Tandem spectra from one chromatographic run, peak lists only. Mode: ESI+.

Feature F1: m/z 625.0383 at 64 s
393.971	5
477.990	6
540.008	13
558.015	4
622.030	100
623.033	27

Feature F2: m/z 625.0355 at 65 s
393.969	4
477.989	7
540.008	15
558.018	5
622.030	100
623.033	29

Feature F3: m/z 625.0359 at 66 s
475.992	4
477.986	8
540.008	14
558.011	6
622.027	100
623.030	25

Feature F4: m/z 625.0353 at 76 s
477.990	6
540.004	15
622.028	100
623.032	24

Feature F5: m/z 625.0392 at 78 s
393.972	4
475.994	4
477.988	7
540.004	17
558.017	7
622.030	100
623.034	28

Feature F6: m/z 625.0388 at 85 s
475.993	4
477.987	6
540.007	16
558.017	5
622.030	100
623.033	31

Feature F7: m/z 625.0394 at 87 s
477.989	8
540.007	16
558.015	5
622.027	100
623.032	27

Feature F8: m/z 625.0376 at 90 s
393.968	6
455.984	4
475.993	5
477.988	7
540.005	20
541.007	4
558.018	6
622.029	100
623.032	29

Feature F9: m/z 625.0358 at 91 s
393.971	4
477.991	8
540.008	17
558.016	7
622.029	100
623.032	28

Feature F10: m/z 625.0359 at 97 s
393.971	5
475.996	4
477.990	9
540.006	17
558.016	5
622.028	100
623.032	25

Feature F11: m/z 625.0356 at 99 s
393.969	5
477.990	6
540.003	14
558.015	5
622.028	100
623.030	26

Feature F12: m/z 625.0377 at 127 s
477.988	6
540.005	14
558.014	6
622.028	100
623.032	26

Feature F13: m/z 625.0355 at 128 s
477.987	7
540.006	15
558.019	4
622.029	100
623.031	27

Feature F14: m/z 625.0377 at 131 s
475.997	4
477.988	5
540.004	15
558.016	4
622.029	100
623.032	28

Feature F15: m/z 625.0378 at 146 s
477.990	5
540.006	16
558.018	5
622.028	100
623.031	23

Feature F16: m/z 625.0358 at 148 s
455.987	4
477.989	6
540.007	13
558.018	4
622.029	100
623.031	27

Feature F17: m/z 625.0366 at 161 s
477.990	7
540.007	14
558.016	4
622.029	100
623.033	27

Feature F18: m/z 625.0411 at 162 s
477.991	5
540.004	15
558.016	6
622.029	100
623.032	28

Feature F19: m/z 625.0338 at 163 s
477.991	7
540.005	13
541.009	4
558.013	5
622.030	100
623.035	26

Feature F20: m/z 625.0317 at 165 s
393.971	4
455.985	5
477.988	7
540.006	16
558.016	5
622.028	100
623.031	30

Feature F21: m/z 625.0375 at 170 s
393.972	4
475.996	5
477.991	6
540.006	16
558.019	5
622.029	100
623.032	28

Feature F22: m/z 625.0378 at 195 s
477.985	8
540.006	14
558.016	5
622.028	100
623.031	27

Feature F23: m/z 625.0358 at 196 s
393.969	4
475.991	5
477.991	6
540.006	15
558.014	5
622.029	100
623.033	25

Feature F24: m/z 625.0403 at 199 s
393.971	5
477.986	7
540.006	18
558.019	6
622.029	100
623.032	26

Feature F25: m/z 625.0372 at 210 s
477.991	5
540.005	15
622.028	100
623.033	26

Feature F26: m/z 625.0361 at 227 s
477.989	6
540.004	17
558.014	6
622.028	100
623.032	29

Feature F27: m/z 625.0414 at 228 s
393.971	4
477.990	6
540.009	16
558.021	4
622.031	100
623.035	26

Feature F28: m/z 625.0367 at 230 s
393.971	4
477.987	6
540.007	17
558.016	5
622.029	100
623.031	25

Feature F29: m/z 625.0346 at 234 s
477.990	6
540.009	14
558.021	5
622.030	100
623.033	27

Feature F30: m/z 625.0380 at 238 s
475.993	4
477.987	5
540.005	16
558.016	5
622.030	100
623.031	26

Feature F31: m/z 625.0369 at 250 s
477.989	6
540.007	13
558.015	4
622.029	100
623.033	24

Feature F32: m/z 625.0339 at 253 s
477.992	5
540.006	15
558.015	5
622.030	100
623.031	27

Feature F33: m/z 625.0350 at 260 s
475.992	4
477.991	7
540.006	18
558.018	5
622.029	100
623.033	32

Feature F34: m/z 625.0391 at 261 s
477.987	6
540.007	14
558.019	4
622.028	100
623.030	24

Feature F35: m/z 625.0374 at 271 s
477.992	6
540.005	15
622.029	100
623.032	26

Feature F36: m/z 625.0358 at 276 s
477.990	7
540.007	14
558.015	5
622.030	100
623.032	24

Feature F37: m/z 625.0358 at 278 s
477.989	7
540.008	16
558.017	6
622.028	100
623.034	26

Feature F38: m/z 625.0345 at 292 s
393.970	5
477.989	5
540.007	14
558.012	4
622.029	100
623.031	26

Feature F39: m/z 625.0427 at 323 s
475.994	4
477.990	7
540.005	14
558.018	5
622.029	100
623.031	29

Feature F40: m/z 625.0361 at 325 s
477.990	7
540.005	17
558.015	5
622.028	100
623.029	27

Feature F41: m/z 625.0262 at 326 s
393.971	4
477.989	6
540.008	14
558.017	5
622.030	100
623.031	28

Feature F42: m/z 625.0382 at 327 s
477.988	8
540.006	17
558.020	5
622.029	100
623.034	31

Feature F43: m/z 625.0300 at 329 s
477.990	7
540.006	12
558.018	4
622.032	100
623.036	28

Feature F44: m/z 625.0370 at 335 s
477.992	6
540.007	16
558.016	6
622.028	100
623.031	27

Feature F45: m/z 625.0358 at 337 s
393.969	5
475.995	6
477.993	6
540.006	15
541.009	5
558.019	7
622.030	100
623.033	29

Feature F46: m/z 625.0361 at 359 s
475.995	5
477.991	9
540.005	16
541.008	4
558.022	6
622.030	100
623.034	30

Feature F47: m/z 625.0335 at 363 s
331.954	4
393.972	5
455.987	5
477.989	10
540.007	18
541.012	5
558.018	7
622.032	100
623.036	31

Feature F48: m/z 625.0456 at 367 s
456.008	7
475.979	5
478.002	7
540.018	20
541.020	6
557.997	5
558.031	5
622.051	100
623.006	22
623.048	23

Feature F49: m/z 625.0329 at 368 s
477.987	5
540.007	13
558.015	4
622.029	100
623.031	29

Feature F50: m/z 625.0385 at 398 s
393.972	4
477.991	7
540.004	16
558.017	5
622.030	100
623.033	26

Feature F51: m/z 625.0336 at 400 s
393.969	4
477.991	7
540.007	14
558.021	5
622.031	100
623.034	30

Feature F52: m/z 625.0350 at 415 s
477.987	5
540.006	15
622.029	100
623.033	26

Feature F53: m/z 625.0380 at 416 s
393.967	5
475.994	4
477.991	6
540.005	15
558.020	5
622.030	100
623.034	31

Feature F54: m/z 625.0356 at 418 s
393.971	4
455.984	5
475.993	4
477.971	5
540.000	18
558.009	5
622.021	100
623.022	25

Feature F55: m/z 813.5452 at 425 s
184.072	100
185.075	7
186.074	6
186.101	5
627.532	18
628.553	7
809.603	8
810.574	6
811.604	11
811.657	11

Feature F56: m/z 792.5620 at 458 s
104.104	6
157.105	5
175.055	6
184.074	100
185.077	13
186.077	12
186.099	5
217.146	5

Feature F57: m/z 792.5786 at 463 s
146.979	6
184.071	100
185.078	16
186.079	13
651.521	6

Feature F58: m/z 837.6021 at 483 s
146.985	5
184.072	100
185.078	17
186.075	5
651.536	11
652.541	5

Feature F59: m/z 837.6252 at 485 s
184.073	100
185.073	21
341.305	4
651.525	12

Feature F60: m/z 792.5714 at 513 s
184.073	100
185.076	15
186.076	11

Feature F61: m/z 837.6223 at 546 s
184.073	100
185.077	10
262.052	5
651.529	12
653.547	5
654.558	8

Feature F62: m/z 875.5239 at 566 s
184.072	16
268.003	40
269.003	9
282.007	17
283.998	100
284.999	20
435.116	10
564.267	9
575.504	10
577.519	16

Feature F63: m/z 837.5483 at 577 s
98.976	5
113.065	6
184.073	100
207.995	11
262.051	10
341.286	6
651.524	18
652.509	5
653.546	11
834.552	6

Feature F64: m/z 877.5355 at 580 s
184.073	15
268.001	36
270.002	7
281.984	14
283.998	100
284.999	12
305.979	24
322.009	19
426.276	9
577.518	12

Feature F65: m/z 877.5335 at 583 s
184.071	17
268.004	67
281.979	11
283.997	100
284.998	18
285.997	9
305.982	34
322.011	14
575.510	14
577.521	15

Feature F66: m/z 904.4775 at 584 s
104.111	18
184.071	18
268.000	32
269.002	14
283.999	100
284.998	14
305.980	50
306.976	21
577.521	14
904.477	27

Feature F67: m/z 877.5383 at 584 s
184.070	8
268.001	52
269.005	9
281.988	16
283.999	100
305.979	29
322.016	12
323.013	11
575.513	12
577.520	12

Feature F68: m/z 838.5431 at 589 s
95.082	11
135.083	9
146.980	6
184.071	100
207.995	10
284.002	17
322.014	11
449.168	6
651.540	18
652.530	9

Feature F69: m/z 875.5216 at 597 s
184.072	11
266.996	5
268.003	66
269.001	10
283.998	100
285.001	8
322.011	14
323.012	13
575.515	11
577.517	15

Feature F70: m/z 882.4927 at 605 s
104.108	10
268.000	23
269.993	9
283.999	51
284.999	14
303.991	11
305.978	100
306.981	23
322.017	13
880.465	11

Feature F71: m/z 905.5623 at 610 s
184.073	23
268.000	60
283.999	100
284.997	26
286.012	11
305.982	73
306.981	16
324.022	13
577.508	13
603.547	12

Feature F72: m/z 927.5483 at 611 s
184.072	100
268.005	50
269.003	9
284.000	50
305.980	21
355.067	12
572.271	9
758.572	10
760.575	11
761.572	11

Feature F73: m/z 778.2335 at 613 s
184.073	100
223.063	8
299.058	15
355.069	23
356.075	11
359.027	8
360.034	5
371.102	9
372.102	8
429.078	5

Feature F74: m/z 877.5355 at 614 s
184.072	18
268.003	68
269.006	11
283.998	100
284.995	11
305.983	19
322.014	15
575.510	14
577.519	22
578.525	11

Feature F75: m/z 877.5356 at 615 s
184.071	13
266.001	10
268.003	39
269.001	14
283.998	100
284.999	21
305.981	18
322.017	22
575.507	8
577.520	15

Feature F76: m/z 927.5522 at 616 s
184.074	100
268.001	43
269.009	8
284.000	45
305.983	18
562.255	9
578.247	7
588.216	7
625.520	8
760.591	14

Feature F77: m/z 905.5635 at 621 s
104.105	23
184.076	9
268.001	49
269.002	13
284.000	100
305.982	86
322.024	12
562.249	10
577.513	12
603.523	10

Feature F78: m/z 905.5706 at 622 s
184.071	11
268.002	73
269.005	19
282.007	15
283.998	84
284.997	29
305.979	100
306.989	15
322.017	18
577.531	24

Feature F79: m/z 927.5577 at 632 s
184.075	100
267.999	27
284.003	33
305.983	27
306.995	7
324.029	6
588.274	7
626.531	7
758.569	10
758.607	7

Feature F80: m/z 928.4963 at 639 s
184.074	100
185.077	5
265.991	7
268.016	12
284.000	13
305.978	10
562.262	5
629.570	6
760.569	14
761.592	5

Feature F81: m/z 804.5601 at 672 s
146.981	23
184.072	100
621.479	7
622.485	9
745.455	8
745.494	11
746.397	8
749.502	6
750.505	5
804.565	7

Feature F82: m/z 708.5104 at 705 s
439.205	12
495.263	86
496.271	29
551.269	9
551.325	100
552.325	37
607.389	96
608.398	30
663.454	53
664.457	23

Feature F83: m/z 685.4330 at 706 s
551.317	3
685.440	100

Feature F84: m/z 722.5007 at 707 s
439.189	17
495.268	38
496.278	15
551.331	100
552.328	38
607.384	75
608.385	33
663.446	34
664.456	25
685.424	21

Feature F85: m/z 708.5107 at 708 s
439.205	13
495.265	84
496.267	22
551.327	100
552.330	36
553.339	8
607.390	81
608.396	36
663.451	42
664.457	22

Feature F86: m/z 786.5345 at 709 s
123.091	5
124.086	59
146.983	8
184.073	100
185.075	11
495.263	7
551.334	11
607.392	9
664.450	5

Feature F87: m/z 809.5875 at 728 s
144.114	5
146.982	22
184.072	100
185.071	4
603.525	6
623.488	5
748.496	5
752.492	5
807.549	6
809.589	5

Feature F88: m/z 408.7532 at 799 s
86.097	27
124.998	43
163.015	66
174.988	28
177.007	19
181.053	44
184.070	100
185.012	31
189.005	64
199.025	43

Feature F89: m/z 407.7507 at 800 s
125.000	35
183.026	40
184.070	100
185.010	60
187.003	43
189.004	88
191.001	41
203.019	57
335.164	41
337.163	47

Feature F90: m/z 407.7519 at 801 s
86.094	52
125.000	53
163.015	93
174.989	53
184.072	53
185.011	41
189.004	53
335.167	100
337.168	61
355.194	71

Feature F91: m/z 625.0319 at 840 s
393.972	4
477.988	7
540.006	16
558.016	5
622.029	100
623.033	28

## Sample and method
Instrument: maXis
Study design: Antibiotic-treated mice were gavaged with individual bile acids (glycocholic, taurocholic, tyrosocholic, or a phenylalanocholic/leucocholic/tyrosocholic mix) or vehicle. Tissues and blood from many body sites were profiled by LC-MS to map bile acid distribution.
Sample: method: C18 reverse phase, ESI positive, maXis Impact HD; run type: blank
Title: Antibiotic Mice All Tissue
